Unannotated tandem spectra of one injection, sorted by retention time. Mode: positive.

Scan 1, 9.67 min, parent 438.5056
84.0872  93
133.0926  65
140.0735  68
144.0898  58
151.1469  58
154.8425  60
242.0567  59
270.3236  83
279.2432  82
328.2484  75
394.4094  68
410.8024  66
411.0966  75
438.5064  1000

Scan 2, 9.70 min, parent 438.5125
82.9457  91
91.0521  67
108.9686  61
109.0661  65
168.0681  59
214.2601  60
225.0974  62
276.9994  58
315.1643  73
325.2130  66
343.9745  67
367.2667  68
399.3217  58
438.5140  1000

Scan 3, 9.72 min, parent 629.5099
80.9480  53
90.9742  56
133.0942  40
146.0213  39
233.0913  37
235.0957  38
311.2409  37
322.2508  38
352.2561  38
367.2355  46
410.2676  38
424.9282  41
493.6904  41
629.5073  1000

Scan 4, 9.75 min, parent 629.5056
82.9472  46
116.1167  57
140.0746  52
184.8879  71
236.0779  46
302.8423  49
313.1952  52
341.1477  64
453.2459  46
487.3234  46
496.3347  50
561.5601  56
627.9681  59
629.5092  1000

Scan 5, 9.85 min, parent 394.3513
134.0977  179
135.1012  23
322.2555  38
323.2627  40
324.2712  8
394.3514  1000

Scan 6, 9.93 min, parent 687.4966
117.0861  59
144.0701  69
162.9927  59
331.1922  65
410.7452  59
481.2034  65
496.8150  63
516.3051  63
592.3322  63
603.3693  60
642.3348  66
684.4017  67
685.4752  93
687.4932  1000

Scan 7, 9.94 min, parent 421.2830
133.0740  76
162.9851  80
210.0506  88
221.0400  82
251.1134  80
280.0912  83
295.1494  85
309.1649  240
337.1736  116
341.1861  80
365.2214  417
367.2204  76
419.2548  122
421.2803  1000

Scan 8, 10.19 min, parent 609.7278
107.9645  143
178.0577  147
182.8873  140
184.8837  201
228.1897  140
257.0891  240
266.8798  138
275.1461  154
343.2060  156
351.7248  181
385.1493  138
496.8125  140
564.3618  147
609.7238  1000

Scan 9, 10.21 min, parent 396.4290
90.9784  116
144.1407  161
158.9662  105
166.0438  110
184.8957  99
206.1201  126
270.2753  104
284.3087  117
303.2351  99
315.0592  98
321.3298  120
379.3243  223
394.3554  506
396.4280  1000

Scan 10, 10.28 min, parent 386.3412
81.0430  59
82.9494  59
162.9954  53
201.1199  48
209.1027  49
213.0043  48
268.0869  51
300.2341  84
306.2296  48
328.1704  49
341.1823  78
384.2856  58
384.3371  52
386.3420  1000

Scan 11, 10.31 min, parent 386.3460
80.9490  83
121.1033  58
135.0028  61
162.9990  67
189.0555  58
210.0912  70
224.0871  59
228.9820  61
262.1781  59
293.9894  71
358.1900  63
365.0436  57
384.3154  100
386.3447  1000

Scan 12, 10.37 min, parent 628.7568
117.0883  139
409.2777  141
437.1817  146
447.2773  179
462.8014  194
467.8357  163
496.8285  179
548.3207  144
554.3842  144
554.8779  144
566.0386  157
621.4142  190
626.0253  141
628.7556  1000

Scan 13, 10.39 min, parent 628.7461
115.0715  117
186.1210  64
239.0872  64
338.1784  62
380.2332  65
408.7473  63
409.2562  144
447.2905  99
496.3128  63
505.3827  68
516.8438  63
526.3450  68
624.6115  65
628.7473  1000

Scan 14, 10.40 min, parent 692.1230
115.0757  161
124.0759  163
252.1555  156
359.1822  161
373.2226  209
389.2402  177
400.7567  168
409.2669  161
429.1676  193
525.3330  161
527.3625  156
561.3553  166
598.8834  175
692.1146  1000

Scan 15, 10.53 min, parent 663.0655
87.0388  155
186.1134  231
268.8128  146
343.2002  262
375.2093  162
402.2362  153
451.2720  157
518.8227  151
525.3086  159
547.8239  164
659.4095  310
660.4166  906
661.4269  157
663.0640  1000

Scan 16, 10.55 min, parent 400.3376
95.0823  60
108.0725  49
135.0345  41
168.0923  50
172.1246  130
206.1050  50
220.1108  49
273.1915  41
274.8896  42
343.2042  49
379.3002  71
380.3076  57
384.3036  47
400.3358  1000

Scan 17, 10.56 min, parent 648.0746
108.0911  102
173.1111  105
175.1212  100
215.1519  96
331.1932  151
389.2251  166
391.9000  106
416.9422  100
438.7785  122
466.8157  102
468.2858  103
507.6627  126
561.3244  116
648.0730  1000

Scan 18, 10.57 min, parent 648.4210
124.0737  39
157.1018  40
175.1243  67
313.1807  48
329.1864  37
331.1924  59
389.2346  51
410.8662  38
433.2606  38
473.3095  39
601.3682  49
605.8762  37
641.9307  39
648.4179  1000

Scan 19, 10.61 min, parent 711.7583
223.1238  127
267.1570  144
374.2112  127
377.2073  127
414.7720  138
438.2579  155
467.3052  127
545.8263  129
628.8881  136
654.4060  129
664.3956  151
699.4134  134
710.0862  166
711.7631  1000

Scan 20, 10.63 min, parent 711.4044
102.0563  209
195.7867  107
327.1862  125
397.2033  114
409.7212  124
417.7145  114
433.9825  110
455.2613  111
462.2480  120
467.2518  134
518.7973  110
561.9709  107
648.7366  117
711.4003  1000

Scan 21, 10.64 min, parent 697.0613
101.0706  118
169.0790  114
192.0139  110
342.1797  107
357.8940  104
359.1925  98
382.8794  110
415.8802  98
424.7397  153
448.9284  97
496.2731  163
497.2832  101
694.5807  104
697.0571  1000

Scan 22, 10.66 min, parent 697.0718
87.0425  119
108.0757  114
117.0793  170
233.1514  173
380.2091  125
397.2278  122
447.2443  138
496.3000  118
579.3367  111
609.3464  116
611.7679  113
625.6767  122
691.7657  116
697.0720  1000

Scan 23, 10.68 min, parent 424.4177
80.9435  115
90.9698  122
102.0830  115
116.0967  112
132.9731  110
138.1177  110
158.1362  102
172.1557  118
200.1895  152
201.1939  147
278.0407  115
315.1004  123
332.0806  105
424.4158  1000

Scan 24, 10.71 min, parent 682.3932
101.0652  92
304.1083  83
315.1752  83
343.1847  117
389.2164  92
409.2326  97
416.2473  102
437.2417  97
455.2256  83
493.9492  83
514.2822  90
562.3086  98
664.5714  102
682.3909  1000

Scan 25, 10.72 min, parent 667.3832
134.0615  115
185.1011  143
215.1175  114
226.0073  128
245.1267  109
359.1831  122
438.2504  110
445.2224  136
496.2822  112
525.2943  167
663.4241  117
664.6329  112
664.6688  110
667.3852  1000

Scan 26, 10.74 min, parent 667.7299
117.0791  95
158.9488  118
233.1585  89
301.1906  96
327.2065  86
389.2197  87
447.2493  122
507.2724  85
554.3273  89
563.3247  100
583.3382  108
602.7024  86
648.3901  90
667.7296  1000

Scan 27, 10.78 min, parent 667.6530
117.0665  52
244.1290  36
273.1289  58
280.9015  37
308.1049  41
313.1355  56
314.1423  36
389.1693  56
409.6932  41
447.2045  38
467.2041  46
563.2595  51
648.9028  37
667.6562  1000

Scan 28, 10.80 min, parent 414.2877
173.1581  49
176.9795  52
185.0069  49
269.0754  55
277.0900  75
301.0974  60
327.1617  97
341.2492  49
343.1429  68
369.1800  56
398.2627  76
399.2636  85
412.2329  64
414.2892  1000

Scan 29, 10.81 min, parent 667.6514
117.0668  40
157.0888  45
175.1026  71
186.0867  43
313.1438  34
400.1826  70
409.1688  33
447.2000  43
496.2191  38
505.2274  53
583.2650  35
621.2791  48
661.8463  36
667.6501  1000

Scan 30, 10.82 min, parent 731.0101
117.0660  103
146.0632  220
311.9363  107
438.7112  132
487.5532  110
504.7178  101
516.2596  103
533.2444  101
647.2969  101
651.2859  123
695.3154  114
699.3239  124
715.3576  120
731.0087  1000

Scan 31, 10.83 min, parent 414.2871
107.9567  98
147.0836  115
197.1438  142
220.9554  89
271.0476  98
291.8050  90
298.2251  90
343.1456  101
345.1294  95
345.1663  90
361.1416  96
396.0609  96
411.4008  93
414.2883  1000

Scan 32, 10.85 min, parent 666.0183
124.0658  503
255.1137  552
380.1737  690
389.1903  542
409.7079  630
447.2114  978
467.2321  718
467.7298  978
497.3300  486
505.2398  552
554.7833  536
563.2953  746
663.3285  812
663.8188  1000

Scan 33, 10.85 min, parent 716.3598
102.0495  138
117.0518  120
157.0786  127
247.7809  135
273.1448  142
390.1812  125
406.9706  152
426.5159  130
507.9272  133
554.2674  142
576.2682  135
594.5966  140
668.6848  133
716.3676  1000

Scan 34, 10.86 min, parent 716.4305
147.1212  128
219.1321  100
233.1609  127
351.1962  121
415.2268  100
474.3149  119
511.3107  105
537.9884  111
583.3296  142
590.0222  98
655.9026  101
668.0728  153
693.7397  110
716.4290  1000

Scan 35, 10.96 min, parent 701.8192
117.0904  90
216.1544  103
217.1229  97
266.1792  92
314.2193  96
451.3019  96
489.3185  101
525.3607  141
546.3639  106
602.4092  91
678.1303  103
679.4844  93
685.6833  98
701.8181  1000

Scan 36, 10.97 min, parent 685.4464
188.1035  48
315.1909  76
342.2070  48
351.2299  48
354.9931  51
380.2467  58
389.2527  84
409.2731  86
448.2900  69
571.3923  49
583.3962  63
605.4136  47
621.4197  83
685.4429  1000

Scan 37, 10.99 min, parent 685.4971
87.0528  90
273.2089  96
332.2412  96
342.2441  135
371.2650  107
409.2998  117
438.3251  106
447.3434  95
496.3756  104
506.3741  125
649.7227  89
679.5190  84
683.1766  84
685.4948  1000

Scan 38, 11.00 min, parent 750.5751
297.2122  203
307.1439  147
380.7765  155
447.3397  153
493.1009  155
550.7451  153
554.9204  151
591.4293  178
671.0212  211
686.8675  151
701.5386  271
702.1964  193
725.0250  149
750.5787  1000

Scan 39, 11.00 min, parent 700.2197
87.0538  525
108.0996  588
233.1989  677
380.2750  1000
388.9363  538
417.8518  487
430.3052  494
431.3176  626
459.8312  639
487.8484  487
583.4550  620
697.0106  506
697.2639  614
697.4998  583

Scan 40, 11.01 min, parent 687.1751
117.0992  65
307.9685  37
331.2352  65
351.2430  41
351.7498  39
389.2791  45
438.3178  39
438.8134  67
496.8632  34
554.3945  44
563.4156  37
679.5563  38
685.4776  458
687.1756  1000

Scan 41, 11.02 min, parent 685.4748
117.0977  222
215.1565  123
244.1862  112
313.2205  241
351.2483  118
371.2548  167
409.2822  188
496.3671  113
496.8570  133
505.3646  118
563.4086  139
583.4319  127
621.4490  140
685.4774  1000

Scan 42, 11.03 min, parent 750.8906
175.1419  276
281.1910  178
387.2684  176
434.2943  164
447.3275  171
455.7393  187
467.8633  164
473.6949  171
493.3609  171
562.4076  182
701.8710  211
702.6025  164
748.1393  202
750.8837  1000

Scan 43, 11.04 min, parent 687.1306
157.1023  31
314.2100  32
371.2331  31
389.2444  39
438.2839  63
447.2846  72
496.8294  38
525.8508  39
533.3487  31
622.4062  32
685.2797  31
685.4366  82
685.5883  38
687.1298  1000

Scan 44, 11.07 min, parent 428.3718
84.9075  33
158.9604  70
255.0457  41
258.1742  64
269.1353  31
315.1700  33
316.0599  32
327.2156  43
347.0761  31
408.3253  36
413.3493  37
425.2695  38
426.4019  34
428.3718  1000

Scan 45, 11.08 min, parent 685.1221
117.0846  919
175.1270  959
186.1160  1000
190.1143  750
438.2784  936
447.2781  823
467.2855  807
496.8067  919
525.3137  791
554.3516  968
554.8495  863
563.3538  959
621.3973  839
679.4345  750

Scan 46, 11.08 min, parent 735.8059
290.9131  129
307.1576  110
357.1323  103
371.2236  116
444.2758  116
447.2737  103
612.3932  160
633.0635  109
679.4537  117
686.7585  188
687.4390  236
687.7800  117
688.1165  176
735.8029  1000

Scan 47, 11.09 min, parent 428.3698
158.9570  64
162.9919  38
169.0364  46
197.0567  43
232.9962  42
237.2086  38
255.0515  55
286.2401  38
303.1612  38
324.1624  39
327.2238  43
331.9755  38
412.3392  41
428.3725  1000

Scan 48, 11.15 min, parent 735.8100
224.1732  91
335.2043  101
338.8647  92
345.1917  110
351.8717  89
435.2654  93
438.2671  197
474.6639  99
493.3133  130
686.7846  128
687.1088  138
699.4794  107
722.1251  91
735.8043  1000

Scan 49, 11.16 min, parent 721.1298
215.1610  120
373.2232  135
386.7168  117
409.2518  183
431.2631  157
447.2805  163
545.3682  120
554.3528  124
591.7206  123
642.4292  128
703.2067  120
718.4688  138
718.6676  154
721.1362  1000

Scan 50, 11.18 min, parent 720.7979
144.0697  93
166.0831  137
179.1154  91
209.1274  91
313.1872  143
353.2121  93
373.2370  150
438.2695  158
458.2941  86
547.8932  84
574.3650  134
664.4319  90
692.2070  102
720.8019  1000

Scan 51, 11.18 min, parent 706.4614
154.0853  102
195.7926  101
389.2388  131
416.2674  113
475.3056  117
496.3194  147
496.8010  110
554.3502  149
612.8974  160
670.4252  104
686.7609  166
687.1215  104
703.6923  118
706.4594  1000

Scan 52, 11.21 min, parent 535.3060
107.9648  122
135.0807  120
140.0632  105
184.9813  105
185.1516  100
195.0896  130
247.0457  102
263.0409  115
279.0096  109
345.1501  142
451.1939  107
488.3438  107
491.2209  102
535.3064  1000

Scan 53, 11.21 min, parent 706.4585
117.0868  112
291.2305  71
327.2111  81
467.7937  71
505.3204  76
523.9738  73
554.3691  95
563.3446  73
564.3556  86
641.4179  74
679.4291  72
700.4430  81
703.9438  74
706.4558  1000

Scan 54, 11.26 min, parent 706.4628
175.1273  45
186.1216  45
331.2033  31
409.2517  50
438.2641  39
447.2839  33
467.2957  36
497.8254  44
554.8472  39
689.0771  32
692.4627  32
703.4504  66
703.9644  36
706.4612  1000

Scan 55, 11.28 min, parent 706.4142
117.0798  45
175.1144  37
389.2098  54
409.2314  50
438.2386  52
467.2632  35
525.2969  30
555.3176  27
583.3205  36
621.3575  47
703.3835  32
703.4275  44
703.8987  40
706.4130  1000

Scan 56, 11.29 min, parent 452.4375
88.0672  108
184.9636  94
200.1808  429
228.2121  233
229.2137  127
232.9880  127
256.2442  98
283.2773  105
315.1571  99
316.1683  92
326.3257  101
449.2029  94
450.3010  108
452.4380  1000

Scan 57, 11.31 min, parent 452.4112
125.0725  91
148.9670  101
158.1263  83
158.9347  83
180.9946  145
192.9756  91
200.8879  102
201.1734  185
284.2548  85
315.1411  264
387.0674  91
395.1931  92
450.1243  108
452.4087  1000

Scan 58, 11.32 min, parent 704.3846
117.0732  829
233.1376  1000
331.1564  671
380.1860  684
387.1718  728
389.1901  690
438.2228  772
447.2257  962
466.2247  633
563.2839  658
574.7950  671
621.3123  709
641.3071  759
671.3604  639

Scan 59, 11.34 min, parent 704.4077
186.0977  1000
273.1516  513
313.1549  532
322.1613  577
371.1937  653
380.2018  707
389.2009  536
438.2351  851
467.2506  915
467.7544  802
468.2459  662
525.2832  590
563.3069  541
679.3834  599

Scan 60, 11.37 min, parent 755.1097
99.0734  122
117.0810  75
273.1668  78
429.2410  88
455.9883  93
489.7997  81
490.2529  78
706.0805  116
706.7540  142
707.0803  212
722.1568  77
739.2276  84
750.8824  77
755.1065  1000

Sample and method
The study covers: Staphylococcus aureus, Staphylococcus haemolyticus, Acinetobacter pittii, Pantoea conspicua
Mass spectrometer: maXis
Preparation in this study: 50% MeOH extraction of bacterial isolates; C18 reversed-phase UHPLC, Bruker maXis Impact QTOF, positive mode LC-MS/MS, 5 uL injection.
Method: C18 reversed phase, positive mode, maXis Impact
Material: bacterial isolate extract
Extract: 50% methanol
Dataset: Metabolome vs Metagenome Project
